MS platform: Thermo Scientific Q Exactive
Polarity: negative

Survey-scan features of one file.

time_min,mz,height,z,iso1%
14.10,700.057,3.3e5,-,-
14.10,300.049,2.5e5,-,-
14.10,413.978,2.2e5,-,-
14.10,342.016,2.1e5,-,-
14.10,192.957,1.9e5,-,-
14.10,104.001,1.2e5,-,-
14.10,173.008,1.2e5,-,-
14.10,121.040,1.2e5,-,-
14.10,114.019,1.1e5,-,-
14.13,375.038,8.2e5,1,17
14.13,110.072,5.8e5,-,-
14.13,120.012,4.0e5,-,-
14.13,201.071,3.7e5,-,-
14.13,337.054,3.3e5,-,-
14.13,155.059,3.3e5,-,-
14.13,96.976,3.2e5,-,-
14.13,137.035,2.7e5,-,-
14.13,216.919,2.5e5,-,-
14.13,242.070,2.2e5,-,-
14.13,239.016,2.1e5,-,-
14.13,490.913,2.1e5,-,-
14.13,307.114,2.1e5,-,-
14.13,136.088,2.0e5,-,-
14.13,180.078,1.9e5,-,-
14.13,166.975,1.8e5,-,-
14.13,179.131,1.8e5,-,-
14.13,277.033,1.8e5,-,-
14.13,463.036,1.7e5,-,-
14.13,375.010,1.7e5,-,-
14.13,435.031,1.6e5,-,-
14.13,124.007,1.5e5,-,-
14.13,314.896,1.5e5,-,-
14.13,272.089,1.4e5,-,-
14.13,196.074,1.4e5,-,-
14.13,159.939,1.4e5,-,-
14.13,532.924,1.4e5,-,-
14.13,290.099,1.4e5,-,-
14.13,256.085,1.4e5,-,-
14.13,276.972,1.3e5,-,-
14.13,162.893,1.3e5,-,-
14.13,325.055,1.1e5,-,-
14.13,365.051,1.0e5,-,-
14.15,392.937,7.0e5,-,-
14.15,284.098,5.9e5,-,-
14.15,434.947,5.1e5,-,-
14.15,376.906,4.1e5,-,-
14.15,313.081,3.9e5,-,-
14.15,215.032,3.9e5,-,-
14.15,87.009,3.6e5,-,-
14.15,535.083,3.2e5,-,-
14.15,298.114,3.2e5,-,-
14.15,99.926,3.0e5,-,-
14.15,287.099,2.7e5,-,-
14.15,125.024,2.1e5,-,-
14.15,334.125,1.7e5,-,-
14.15,593.049,1.7e5,-,-
14.15,76.970,1.7e5,-,-
14.15,114.934,1.5e5,-,-
14.15,115.920,1.5e5,-,-
14.15,288.083,1.4e5,-,-
14.15,251.989,1.4e5,-,-
14.15,174.934,1.2e5,-,-
14.15,135.023,1.2e5,-,-
14.18,134.047,8.0e5,-,-
14.18,196.983,7.4e5,-,-
14.18,360.932,5.4e5,-,-
14.18,328.058,4.4e5,-,-
14.18,744.104,4.4e5,-,-
14.18,196.994,3.9e5,-,-
14.18,359.064,2.9e5,-,-
14.18,261.059,2.6e5,-,-
14.18,242.051,2.3e5,-,-
14.18,474.939,2.2e5,-,-
14.18,225.061,2.1e5,-,-
14.18,540.911,2.1e5,-,-
14.18,545.980,2.0e5,-,-
14.18,546.075,1.6e5,-,-
14.18,222.030,1.2e5,-,-
14.18,214.033,1.1e5,-,-
14.20,344.958,8.8e5,-,-
14.20,448.003,8.0e5,-,-
14.20,458.966,5.6e5,-,-
14.20,579.026,5.1e5,-,-
14.20,585.046,4.8e5,-,-
14.20,442.935,4.0e5,-,-
14.20,524.937,4.0e5,-,-
14.20,297.106,3.9e5,-,-
14.20,303.011,3.9e5,-,-
14.20,601.008,3.4e5,-,-
14.20,300.001,3.3e5,-,-
14.20,607.028,3.3e5,-,-
14.20,166.983,2.7e5,-,-
14.20,292.020,2.4e5,-,-
14.20,176.983,2.3e5,-,-
14.20,178.963,2.2e5,-,-
14.20,321.080,2.1e5,-,-
14.20,516.950,2.1e5,-,-
14.20,200.945,2.1e5,-,-
14.20,289.010,2.0e5,-,-
14.20,113.024,1.7e5,-,-
14.20,227.064,1.6e5,-,-
14.20,540.969,1.6e5,-,-
14.20,508.025,1.5e5,-,-
14.20,557.065,1.3e5,-,-
14.20,227.005,1.3e5,-,-
14.20,229.093,1.3e5,-,-
14.20,118.975,1.2e5,-,-
14.23,120.016,5.0e5,-,-
14.23,606.940,3.4e5,-,-
14.23,688.944,3.0e5,-,-
14.23,204.970,2.6e5,-,-
14.23,286.973,2.3e5,-,-
14.23,466.953,2.2e5,-,-
14.23,176.044,2.0e5,-,-
14.23,412.166,1.9e5,-,-
14.23,137.027,1.8e5,-,-
14.23,568.984,1.7e5,-,-
14.23,347.045,1.7e5,-,-
14.23,119.058,1.6e5,-,-
14.23,352.145,1.5e5,-,-
14.23,680.956,1.5e5,-,-
14.23,172.957,1.3e5,-,-
14.23,352.212,1.3e5,-,-
14.23,117.001,1.1e5,-,-
14.25,142.996,8.5e5,-,-
14.25,590.966,8.4e5,-,-
14.25,425.080,8.2e5,1,17
14.25,200.054,7.8e5,-,-
14.25,508.963,7.7e5,-,-
14.25,524.994,5.4e5,-,-
14.25,435.152,4.3e5,-,-
14.25,180.037,4.2e5,-,-
14.25,197.048,4.0e5,-,-
14.25,495.172,2.7e5,-,-
14.25,156.028,2.3e5,-,-
14.25,432.045,2.2e5,-,-
14.25,548.956,2.1e5,-,-
14.25,215.015,1.5e5,-,-
14.25,295.004,1.3e5,-,-
14.27,672.969,7.6e5,-,-
14.27,447.062,5.9e5,1,26
14.27,582.979,5.1e5,-,-
14.27,754.973,5.0e5,-,-
14.27,530.006,4.2e5,-,-
14.27,664.983,4.0e5,-,-
14.27,120.020,3.7e5,-,-
14.27,182.012,3.7e5,-,-
14.27,450.979,3.5e5,-,-
14.27,121.014,3.4e5,-,-
14.27,532.982,3.3e5,-,-
14.27,368.977,3.2e5,-,-
14.27,201.020,2.7e5,-,-
14.27,350.044,2.6e5,-,-
14.27,202.015,2.4e5,-,-
14.27,265.074,2.1e5,-,-
14.27,282.056,1.6e5,-,-
14.29,96.939,6.7e5,-,-
14.29,122.022,5.8e5,-,-
14.29,318.068,4.9e5,-,-
14.29,396.908,3.8e5,-,-
14.29,478.911,3.2e5,-,-
14.29,191.020,3.0e5,-,-
14.29,258.047,2.6e5,-,-
14.29,236.015,2.3e5,-,-
14.29,301.004,1.8e5,-,-
14.29,642.918,1.8e5,-,-
14.31,358.953,7.6e5,-,-
14.31,98.974,5.0e5,-,-
14.31,447.009,4.4e5,-,-
14.31,304.939,4.1e5,-,-
14.31,314.905,4.1e5,-,-
14.31,418.890,4.1e5,-,-
14.31,268.041,3.2e5,-,-
14.31,400.071,3.1e5,-,-
14.31,647.928,2.7e5,-,-
14.31,742.066,2.5e5,-,-
14.31,612.009,2.4e5,-,-
14.31,174.947,2.0e5,-,-
14.31,565.925,1.8e5,-,-
14.31,340.050,1.7e5,-,-
14.31,514.048,1.0e5,-,-
14.34,96.999,8.5e5,-,-
14.34,336.887,6.8e5,-,-
14.34,263.475,6.2e5,2,17
14.34,480.023,5.9e5,2,41
14.34,841.096,5.6e5,1,19
14.34,304.859,5.0e5,-,-
14.34,160.962,4.8e5,-,-
14.34,176.935,4.5e5,-,-
14.34,142.074,4.4e5,-,-
14.34,693.064,4.2e5,-,-
14.34,458.000,4.1e5,-,-
14.34,573.017,4.0e5,-,-
14.34,521.024,3.9e5,-,-
14.34,306.066,3.7e5,-,-
14.34,775.067,3.7e5,-,-
14.34,764.050,3.6e5,-,-
14.34,609.959,3.2e5,-,-
14.34,500.893,3.2e5,-,-
14.34,439.524,3.1e5,-,-
